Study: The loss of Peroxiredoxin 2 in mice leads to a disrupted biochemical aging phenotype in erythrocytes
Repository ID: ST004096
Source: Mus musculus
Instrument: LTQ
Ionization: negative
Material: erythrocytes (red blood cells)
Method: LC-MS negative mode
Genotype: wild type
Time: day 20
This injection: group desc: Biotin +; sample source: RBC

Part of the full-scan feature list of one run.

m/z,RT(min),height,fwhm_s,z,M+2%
538.7,0.68,1.7e4,4,-,-
441.6,0.68,1.7e4,2,-,-
545.3,0.68,1.7e4,3,-,-
710.1,0.68,1.7e4,3,-,-
642.6,0.68,1.7e4,4,-,-
566.7,0.68,1.7e4,3,-,-
595.8,0.68,1.6e4,3,-,-
528.1,0.68,1.6e4,3,-,-
725.7,0.68,1.6e4,3,-,-
547.2,0.68,1.5e4,5,-,-
592.6,0.68,1.5e4,4,-,-
414.7,0.68,1.5e4,4,-,-
548.4,0.68,1.5e4,4,-,-
622.5,0.68,1.5e4,4,-,-
599.5,0.68,1.5e4,4,-,-
503.8,0.68,1.5e4,4,-,-
445.6,0.68,1.5e4,4,-,-
584.4,0.68,1.5e4,4,-,-
505.5,0.68,1.5e4,4,-,-
347.1,0.68,1.5e4,3,-,-
539.6,0.68,1.5e4,3,-,-
256.8,0.68,1.4e4,4,-,-
543.6,0.68,1.4e4,4,-,-
497.5,0.68,1.4e4,3,-,-
481.7,0.68,1.4e4,2,-,-
589.6,0.68,1.4e4,2,-,-
312.1,0.68,1.4e4,4,-,-
455.7,0.68,1.4e4,2,-,-
683.8,0.68,1.4e4,6,-,-
463.6,0.68,1.3e4,3,-,-
161.0,0.69,3.4e5,5,1,9
450.5,0.69,7.9e4,2,1,26
360.6,0.69,4.3e4,2,-,-
282.9,0.69,2.8e4,4,-,-
433.0,0.69,2.7e4,5,-,-
485.6,0.69,2.7e4,3,-,-
655.0,0.69,2.5e4,4,-,-
518.6,0.69,2.4e4,3,-,-
475.7,0.69,2.4e4,4,-,-
603.7,0.69,2.3e4,2,1,-
